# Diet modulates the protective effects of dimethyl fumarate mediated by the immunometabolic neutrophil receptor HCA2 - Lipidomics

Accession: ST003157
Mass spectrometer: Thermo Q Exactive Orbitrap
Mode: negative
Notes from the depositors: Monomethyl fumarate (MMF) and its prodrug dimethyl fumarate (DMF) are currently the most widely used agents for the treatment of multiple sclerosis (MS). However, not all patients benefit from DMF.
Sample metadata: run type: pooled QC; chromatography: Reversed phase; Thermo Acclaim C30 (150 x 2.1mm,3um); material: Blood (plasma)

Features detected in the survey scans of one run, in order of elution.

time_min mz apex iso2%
7.42 818.556 1.1e5 13
7.42 608.266 1.1e5 -
7.42 588.208 8.4e4 -
7.42 1068.495 5.1e4 -
7.42 1136.482 5.1e4 -
7.42 1436.431 4.9e4 -
7.42 612.288 4.9e4 -
7.42 1272.455 4.2e4 -
7.42 481.426 3.8e4 -
7.42 888.577 3.2e4 -
7.42 1019.487 2.9e4 -
7.42 1092.539 2.9e4 -
7.42 612.868 2.9e4 -
7.45 1010.536 3.7e5 19
7.45 892.533 3.4e5 -
7.45 960.519 2.9e5 19
7.45 1078.523 2.7e5 22
7.45 1146.511 2.0e5 21
7.45 1028.508 2.0e5 25
7.45 1096.495 1.6e5 24
7.45 1164.483 1.4e5 18
7.45 765.529 1.3e5 -
7.45 1282.485 8.5e4 25
7.45 1232.469 8.3e4 32
7.45 770.498 7.4e4 -
7.45 1350.473 7.2e4 -
7.45 932.521 5.7e4 -
7.45 417.337 5.6e4 -
7.45 950.490 5.1e4 -
7.45 1154.459 5.0e4 90
7.45 864.533 4.8e4 -
7.45 1418.460 4.4e4 -
7.45 1204.468 4.3e4 -
7.45 1423.814 4.1e4 -
7.45 1426.405 3.7e4 -
7.45 1486.444 3.5e4 -
7.45 1174.433 3.5e4 -
7.45 558.461 3.2e4 -
7.47 1218.745 1.5e5 38
7.47 1300.456 6.8e4 -
7.47 1000.508 4.8e4 -
7.47 463.343 4.4e4 -
7.47 1290.429 4.3e4 95
7.47 1368.445 4.3e4 -
7.47 870.587 4.1e4 -
7.47 720.444 4.1e4 -
7.47 1222.446 3.8e4 98
7.47 1319.433 3.6e4 -
7.47 1209.498 3.5e4 -
7.47 1108.449 3.0e4 -
7.47 546.266 2.8e4 -
7.50 910.505 3.2e5 20
7.50 978.492 2.6e5 18
7.50 1114.466 1.7e5 17
7.50 901.545 1.2e5 -
7.50 1182.454 1.2e5 -
7.50 771.566 8.4e4 -
7.50 721.551 6.3e4 -
7.50 900.475 5.3e4 -
7.50 1086.474 5.2e4 -
7.50 1124.424 3.6e4 -
7.50 1061.496 3.3e4 -
7.50 1765.950 3.2e4 -
7.50 1128.483 3.0e4 -
7.50 1040.462 3.0e4 -
7.50 1196.470 3.0e4 -
7.53 820.514 2.4e5 -
7.53 1250.441 9.3e4 -
7.53 1540.813 7.8e4 44
7.53 950.512 6.7e4 -
7.53 968.462 5.7e4 50
7.53 1104.439 5.3e4 -
7.53 831.504 5.2e4 -
7.53 1386.420 4.5e4 -
7.53 888.502 4.4e4 -
7.53 1172.425 3.9e4 -
7.53 1192.411 3.1e4 -
7.56 1046.479 2.0e5 20
7.56 1318.428 6.5e4 -
7.56 1036.450 5.4e4 71
7.56 771.519 5.0e4 -
7.56 782.639 4.9e4 -
7.56 1018.481 4.7e4 -
7.56 1608.799 4.0e4 -
7.56 696.542 2.9e4 -
7.56 710.477 2.9e4 -
7.58 1372.794 5.2e4 -
7.58 1240.411 3.0e4 -
7.60 632.493 9.1e4 -
7.63 705.554 8.1e4 -
7.63 984.520 6.8e4 -
7.63 858.505 5.7e4 65
7.63 700.537 5.7e4 -
7.63 924.578 4.8e4 -
7.63 791.517 3.8e4 -
7.63 1267.427 3.0e4 -
7.65 1271.748 2.0e5 27
7.65 1208.468 1.9e5 17
7.65 765.577 1.9e5 -
7.65 1339.735 9.8e4 -
7.65 907.536 8.1e4 -
7.65 927.492 7.6e4 -
7.65 1344.442 7.4e4 -
7.65 781.487 7.2e4 -
7.65 916.533 7.0e4 -
7.65 853.676 5.9e4 -
7.65 788.521 5.5e4 -
7.65 1225.742 4.2e4 -
7.65 1481.417 4.0e4 -
7.65 1225.454 3.8e4 -
7.69 1072.494 3.3e5 24
7.69 1140.482 2.7e5 27
7.69 836.545 2.6e5 -
7.69 1276.457 1.5e5 -
7.69 994.477 1.1e5 -
7.69 847.598 9.5e4 -
7.69 1062.464 8.7e4 -
7.69 1130.454 6.4e4 -
7.69 1761.055 6.0e4 -
7.69 1412.433 5.8e4 -
7.69 1557.090 5.1e4 -
7.69 924.627 5.1e4 -
7.69 1154.499 5.0e4 -
7.69 1167.530 4.7e4 -
7.69 792.514 4.6e4 -
7.69 833.563 4.2e4 -
7.69 1692.065 4.1e4 -
7.69 1079.454 4.1e4 -
7.69 1218.422 4.0e4 -
7.69 1303.506 3.9e4 -
7.69 1598.063 3.2e4 -
7.73 840.531 1.9e5 -
7.73 1742.080 1.6e5 -
7.73 908.518 1.6e5 -
7.73 736.490 1.3e5 -
7.73 1394.459 1.3e5 -
7.73 1606.106 1.2e5 -
7.73 559.473 1.1e5 -
7.73 1674.095 1.1e5 -
7.73 786.508 1.0e5 -
7.73 1946.043 1.0e5 -
7.73 1878.049 1.0e5 -
7.73 1180.467 9.2e4 -
7.73 1204.515 9.1e4 -
7.73 1248.455 8.2e4 -
7.73 1928.070 7.7e4 -
7.73 1000.551 7.7e4 -
7.73 1462.448 7.6e4 -
7.73 1003.525 6.9e4 -
7.73 1285.529 6.4e4 -
7.73 1272.499 6.1e4 -
7.73 1149.558 6.0e4 -
7.73 1014.463 5.7e4 -
7.73 1217.545 5.6e4 -
7.73 875.491 5.5e4 -
7.73 1018.524 5.5e4 -
7.73 1340.486 5.3e4 -
7.73 1625.076 5.1e4 -
7.73 1802.043 4.7e4 -
7.73 1384.430 4.5e4 -
7.73 1784.052 4.4e4 -
7.73 1235.516 4.4e4 -
7.73 998.490 4.3e4 -
7.73 1404.410 4.2e4 -
7.73 1270.439 3.5e4 -
7.73 1852.042 3.5e4 -
7.73 1090.485 3.0e4 -
7.77 796.513 3.7e5 -
7.77 1258.485 2.9e5 28
7.77 1326.473 1.8e5 -
7.77 864.576 1.6e5 -
7.77 976.506 1.4e5 -
7.77 1044.493 1.4e5 -
7.77 1792.098 1.3e5 40
7.77 1112.481 1.2e5 -
7.77 1064.477 1.2e5 55
7.77 846.556 1.2e5 -
7.77 1724.110 1.2e5 -
7.77 1656.122 9.6e4 -
7.77 1068.538 9.6e4 -
7.77 1860.082 9.5e4 -
7.77 1071.512 8.4e4 -
7.77 769.546 8.2e4 -
7.77 1336.421 8.2e4 -
7.77 1200.451 8.1e4 55
7.77 1218.543 8.1e4 -
7.77 1316.441 7.9e4 -
7.77 867.551 7.9e4 -
7.77 996.490 7.8e4 -
7.77 1810.065 7.7e4 -
7.77 932.564 7.2e4 -
7.77 1353.516 6.6e4 -
7.77 935.538 6.5e4 -
7.77 1048.505 6.4e4 -
7.77 1139.499 6.1e4 -
7.77 1268.435 5.8e4 -
7.77 2064.036 5.7e4 -
7.77 1082.449 5.5e4 -
7.77 1184.477 4.7e4 -
7.77 1150.438 4.7e4 -
7.77 1165.989 4.7e4 -
7.77 1530.433 4.5e4 -
7.77 1087.512 3.6e4 -
7.77 394.890 3.3e4 -
7.80 1448.827 7.1e4 -
7.80 770.538 6.7e4 -
7.80 1136.526 6.6e4 -
7.80 1099.545 4.5e4 -
7.80 2082.001 4.4e4 -
7.80 1766.080 3.7e4 -
7.80 1581.094 3.0e4 -
7.83 862.562 1.1e5 -
7.83 828.519 8.7e4 -
7.83 2139.982 7.1e4 -
7.83 2071.995 6.5e4 -
7.83 808.549 5.4e4 -
7.83 2004.007 4.7e4 -
7.83 1624.077 4.4e4 -
7.83 1350.429 3.7e4 -
7.86 764.524 3.1e5 -
7.86 960.520 2.0e5 -
7.86 1333.429 1.9e5 -
7.86 983.464 1.6e5 55
7.86 1868.041 1.3e5 -
7.86 1401.416 1.3e5 -
7.86 1936.024 1.1e5 -
7.86 1663.082 1.1e5 -
7.86 1096.494 1.0e5 -
7.86 1075.498 1.0e5 -
7.86 1279.458 1.0e5 -
7.86 1749.041 1.0e5 -
7.86 1731.066 1.0e5 -
7.86 1799.054 8.7e4 -
7.86 1681.049 8.6e4 -
7.86 1469.404 7.9e4 -
7.86 1817.024 7.6e4 -
7.86 1255.410 7.4e4 -
7.86 1164.482 6.9e4 -
7.86 1953.003 6.1e4 -
7.86 1885.012 5.8e4 -
7.86 987.479 5.6e4 -
7.86 1225.505 5.3e4 -
7.86 1202.521 5.1e4 -
7.86 2117.959 4.6e4 -
7.86 1232.466 4.0e4 -
7.89 1265.442 2.4e5 41
7.89 915.478 2.1e5 46
7.89 1051.452 1.8e5 46
7.89 703.540 1.6e5 -
7.89 1119.437 1.5e5 -
7.89 1738.025 1.4e5 -
7.89 942.497 1.3e5 -
7.89 1807.012 1.2e5 -
7.89 1716.047 1.1e5 68
7.89 1007.512 1.1e5 -
7.89 1187.425 9.7e4 61
7.89 1211.469 9.0e4 -
7.89 1613.065 8.9e4 -
7.89 1143.483 8.7e4 -
7.89 1025.432 8.6e4 -
7.89 831.549 8.5e4 -
7.89 1246.484 7.4e4 -
7.89 1942.980 7.3e4 -
7.89 1078.467 7.1e4 -
7.89 768.622 6.6e4 -
7.89 1323.400 5.5e4 -
7.89 1229.391 5.5e4 -
7.89 1094.421 5.4e4 -
7.89 1147.452 4.6e4 -
7.89 1391.388 4.4e4 -
7.89 832.514 3.7e4 -
7.91 939.522 1.0e5 -
7.91 1873.997 9.8e4 -
7.91 602.482 9.4e4 -
7.91 957.445 9.0e4 -
7.91 1161.407 6.8e4 -
7.91 1055.464 5.2e4 -
7.91 1011.474 5.1e4 -
7.91 759.567 3.8e4 -
7.94 1639.080 2.3e5 47
7.94 1775.048 1.7e5 59
7.94 1707.065 1.6e5 57
7.94 1843.038 1.2e5 53
7.94 1911.027 1.1e5 73
7.94 1109.694 9.7e4 -
7.94 1979.005 9.2e4 -
7.94 1901.006 7.0e4 -
7.98 816.532 2.9e5 35
7.98 1948.055 1.1e5 85
7.98 843.552 1.1e5 -
7.98 1938.035 1.1e5 -
7.98 1108.466 1.1e5 -
7.98 976.552 1.0e5 -
7.98 2017.048 9.1e4 -
7.98 941.493 8.5e4 -
7.98 1024.505 8.3e4 -
7.98 1765.035 8.2e4 -
7.98 1632.119 7.9e4 -
7.98 826.496 7.4e4 -
7.98 2064.990 7.4e4 -
7.98 943.496 7.2e4 -
7.98 1249.503 7.1e4 -
7.98 911.537 7.0e4 -
7.98 1700.106 6.7e4 -
7.98 1650.096 6.2e4 -
7.98 2141.998 6.1e4 -
7.98 1248.502 5.7e4 -
7.98 1121.438 5.3e4 -
7.98 1836.079 5.2e4 -
7.98 693.471 5.1e4 -
7.98 1228.464 4.7e4 -
7.98 1702.115 4.4e4 -
8.01 1744.097 3.2e5 44
8.01 1676.108 3.2e5 43
8.01 1234.484 3.1e5 31
8.01 1608.120 3.0e5 57
8.01 1155.484 2.6e5 33
8.01 1812.082 2.3e5 55
8.01 1302.472 2.1e5 20
8.01 1880.071 2.1e5 40
8.01 1665.095 1.9e5 56
8.01 840.578 1.8e5 -
8.01 1733.081 1.7e5 75
8.01 1223.472 1.5e5 43
8.01 1801.069 1.5e5 70
8.01 1044.540 1.4e5 -
8.01 1291.459 1.4e5 35
8.01 1370.461 1.2e5 -
8.01 1089.490 1.1e5 42
8.01 1869.057 1.1e5 77
8.01 908.564 1.1e5 -
8.01 1112.528 1.1e5 -
8.01 1180.516 1.0e5 -
8.01 1092.493 8.9e4 -
8.01 1261.534 8.8e4 -
8.01 2074.016 8.7e4 -
8.01 1193.544 8.7e4 -
8.01 870.587 8.3e4 -
8.01 1125.558 8.3e4 -
8.01 1768.100 8.1e4 -
8.01 1365.975 8.1e4 -
8.01 2209.980 8.0e4 -
8.01 1176.454 7.8e4 -
8.01 956.518 7.7e4 -
8.01 2005.022 7.5e4 -
8.01 979.527 7.5e4 -
8.01 717.520 7.1e4 -
8.01 1582.103 7.0e4 -
8.01 1438.450 6.9e4 -
8.01 752.523 6.4e4 -
8.01 1077.466 6.3e4 -
8.01 2062.989 6.0e4 -
8.01 2084.019 5.6e4 -
8.01 1008.521 5.4e4 -
8.01 1009.479 5.4e4 -
8.01 1786.066 5.3e4 -
8.01 1183.485 5.3e4 -
8.01 1359.446 5.3e4 -
8.01 378.153 5.2e4 -
8.01 2198.954 5.1e4 -
8.01 1160.480 4.9e4 -
8.01 2090.987 4.9e4 -
8.01 1428.426 4.8e4 -
8.01 1110.468 4.1e4 -
8.01 1955.023 4.1e4 -
8.01 1330.521 3.9e4 -
8.01 1452.461 3.0e4 -
8.05 762.506 1.4e5 -
8.05 1040.481 1.3e5 35
8.05 968.563 1.0e5 -
8.05 684.542 9.3e4 -
8.05 972.493 9.2e4 -
8.05 1047.512 8.6e4 -
8.05 1615.075 8.2e4 -
8.05 1115.498 8.0e4 -
8.05 954.506 7.3e4 -
8.05 1244.441 6.9e4 -
8.05 1683.062 6.7e4 -
8.05 1820.039 6.7e4 -
8.05 1887.025 5.0e4 -
8.05 948.520 4.6e4 -
8.05 1506.435 4.4e4 -
8.05 1282.428 3.9e4 -
8.05 1380.416 3.5e4 -
8.10 1037.482 3.0e5 24
8.10 716.569 2.8e5 -
8.10 762.575 2.4e5 -
8.10 1105.469 2.2e5 28
8.10 1173.457 1.6e5 -
8.10 1241.444 1.2e5 -
8.10 1751.052 8.7e4 -
8.10 730.548 7.8e4 -
8.10 880.533 7.6e4 -
8.10 1309.432 7.6e4 -
8.10 891.479 6.9e4 -
8.10 1036.554 5.5e4 -
8.10 782.499 4.6e4 -
8.10 1377.420 4.5e4 -
8.10 823.598 3.0e4 -
8.14 959.465 5.0e4 -
